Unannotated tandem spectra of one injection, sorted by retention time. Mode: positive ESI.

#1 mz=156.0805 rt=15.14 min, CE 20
[83.060, 201], [95.061, 149], [98.975, 229], [110.072, 999]

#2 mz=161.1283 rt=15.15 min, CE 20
[84.081, 999]

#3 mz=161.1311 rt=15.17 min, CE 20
[84.081, 999]

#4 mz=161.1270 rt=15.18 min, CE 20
[84.081, 999]

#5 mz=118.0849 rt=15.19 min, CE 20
[118.086, 999]

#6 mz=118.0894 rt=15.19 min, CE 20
[118.087, 999]

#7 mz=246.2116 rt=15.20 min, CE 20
[246.206, 999]

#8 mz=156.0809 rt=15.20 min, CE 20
[83.060, 232], [93.044, 138], [98.975, 182], [110.071, 999]

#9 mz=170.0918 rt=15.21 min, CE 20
[124.088, 999]

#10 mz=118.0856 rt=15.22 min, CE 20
[118.087, 999]

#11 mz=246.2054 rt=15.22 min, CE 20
[88.076, 361], [246.206, 999]

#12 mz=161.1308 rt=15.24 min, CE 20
[84.081, 999], [130.087, 263]

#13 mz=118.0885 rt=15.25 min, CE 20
[118.087, 999]

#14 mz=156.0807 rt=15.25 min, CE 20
[83.059, 388], [93.045, 214], [98.975, 288], [110.072, 999]

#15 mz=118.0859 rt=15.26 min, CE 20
[118.087, 999]

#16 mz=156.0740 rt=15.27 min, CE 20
[83.060, 250], [98.976, 346], [110.072, 999]

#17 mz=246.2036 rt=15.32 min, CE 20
[246.206, 999]

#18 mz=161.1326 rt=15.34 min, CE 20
[84.081, 999], [98.096, 101], [130.087, 265]

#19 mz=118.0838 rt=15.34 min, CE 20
[118.087, 999]

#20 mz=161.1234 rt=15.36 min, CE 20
[84.080, 999], [85.084, 79], [98.097, 92], [130.087, 223]

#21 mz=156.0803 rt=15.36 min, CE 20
[83.060, 216], [98.975, 191], [110.071, 999]

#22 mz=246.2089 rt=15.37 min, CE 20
[88.076, 313], [246.206, 999]

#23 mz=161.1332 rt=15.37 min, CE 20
[84.081, 999], [130.087, 280]

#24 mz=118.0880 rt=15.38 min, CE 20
[118.087, 999]

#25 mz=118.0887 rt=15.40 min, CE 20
[118.087, 999]

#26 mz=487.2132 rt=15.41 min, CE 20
[163.108, 566], [487.213, 999]

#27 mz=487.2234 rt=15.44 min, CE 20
[163.109, 999]

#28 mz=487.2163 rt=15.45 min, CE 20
[163.108, 524], [487.214, 999]

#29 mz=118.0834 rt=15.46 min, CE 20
[118.087, 999]

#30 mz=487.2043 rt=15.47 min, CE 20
[163.107, 999]

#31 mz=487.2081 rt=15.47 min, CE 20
[163.108, 461], [487.214, 999]

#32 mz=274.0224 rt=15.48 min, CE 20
[98.975, 999]

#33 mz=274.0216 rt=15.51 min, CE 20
[98.976, 999]

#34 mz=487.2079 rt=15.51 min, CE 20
[128.071, 195], [145.097, 216], [163.108, 665], [487.212, 999]

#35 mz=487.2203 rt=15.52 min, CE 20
[163.108, 999]

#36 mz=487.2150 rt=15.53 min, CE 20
[163.109, 415], [487.214, 999]

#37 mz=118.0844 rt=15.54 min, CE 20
[118.088, 999]

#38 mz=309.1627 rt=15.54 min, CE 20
[84.081, 999]

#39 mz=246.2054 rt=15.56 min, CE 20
[88.075, 199], [246.207, 999]

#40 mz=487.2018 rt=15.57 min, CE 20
[163.108, 999]

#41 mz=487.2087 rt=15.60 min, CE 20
[163.109, 439], [487.214, 999]

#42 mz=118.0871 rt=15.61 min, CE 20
[118.086, 999]

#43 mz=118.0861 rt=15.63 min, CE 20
[118.087, 999]

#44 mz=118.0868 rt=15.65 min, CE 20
[118.087, 999]

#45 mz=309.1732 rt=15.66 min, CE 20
[84.081, 999], [128.071, 430], [130.087, 445], [225.123, 320], [273.144, 506]
[291.153, 226]

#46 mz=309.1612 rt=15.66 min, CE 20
[84.081, 999], [111.045, 242], [128.071, 604], [130.088, 517], [225.123, 471]
[273.145, 528], [291.155, 362], [309.164, 770]

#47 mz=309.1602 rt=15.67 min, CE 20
[84.081, 999], [128.070, 439], [130.087, 331], [225.122, 402], [273.144, 416]
[291.155, 350]

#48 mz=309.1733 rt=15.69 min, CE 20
[84.081, 999], [128.072, 730], [130.087, 484], [225.123, 439], [273.144, 566]
[291.155, 331]

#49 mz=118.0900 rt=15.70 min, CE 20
[118.087, 999]

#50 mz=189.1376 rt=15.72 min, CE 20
[70.065, 999]

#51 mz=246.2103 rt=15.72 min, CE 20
[88.076, 999]

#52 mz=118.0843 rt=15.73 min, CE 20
[118.087, 999]

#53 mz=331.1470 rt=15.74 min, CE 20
[331.151, 999]

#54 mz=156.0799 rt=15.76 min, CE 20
[98.976, 298], [110.071, 999]

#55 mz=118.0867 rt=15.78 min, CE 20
[118.087, 999]

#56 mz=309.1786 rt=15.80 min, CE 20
[84.081, 999], [128.071, 563], [130.086, 425], [225.123, 233], [273.141, 475]
[291.155, 416]

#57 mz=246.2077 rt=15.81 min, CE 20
[88.075, 348], [246.207, 999]

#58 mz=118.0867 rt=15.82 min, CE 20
[118.087, 999]

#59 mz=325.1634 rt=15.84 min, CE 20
[163.109, 999], [325.160, 792]

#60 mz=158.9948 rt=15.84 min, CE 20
[98.975, 999]

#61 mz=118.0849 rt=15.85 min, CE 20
[118.086, 999]

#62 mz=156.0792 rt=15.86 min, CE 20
[98.975, 274], [110.071, 999]

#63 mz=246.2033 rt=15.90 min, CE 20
[246.206, 999]

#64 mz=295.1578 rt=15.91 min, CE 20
[70.065, 666], [116.071, 999], [259.129, 504], [277.140, 503]

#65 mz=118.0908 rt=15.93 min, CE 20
[118.087, 999]

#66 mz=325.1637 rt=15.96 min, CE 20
[128.071, 763], [163.108, 999]

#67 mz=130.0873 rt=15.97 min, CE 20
[84.081, 999]

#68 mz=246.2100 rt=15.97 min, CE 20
[70.065, 968], [88.075, 999]

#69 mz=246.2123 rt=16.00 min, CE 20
[246.207, 999]

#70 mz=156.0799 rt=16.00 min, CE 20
[98.976, 303], [110.072, 999]

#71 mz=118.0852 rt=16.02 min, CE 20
[118.086, 999]

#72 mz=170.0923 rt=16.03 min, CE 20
[124.089, 999]

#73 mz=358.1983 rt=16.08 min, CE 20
[212.095, 999]

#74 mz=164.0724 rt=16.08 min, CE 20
[102.055, 999]

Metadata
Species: Homo sapiens
MS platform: Bruker Impact II QqTOF
Preparation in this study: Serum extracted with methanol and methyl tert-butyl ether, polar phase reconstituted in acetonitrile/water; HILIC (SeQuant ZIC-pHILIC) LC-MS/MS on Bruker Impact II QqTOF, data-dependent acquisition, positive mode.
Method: HILIC; SeQuant ZIC-pHILIC Column; Bruker Impact II QqTOF
Clinical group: decompensated NAFLD-related cirrhosis
Material: serum
Sample: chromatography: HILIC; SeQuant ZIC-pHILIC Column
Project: Cirrhosis-related metabolomics study
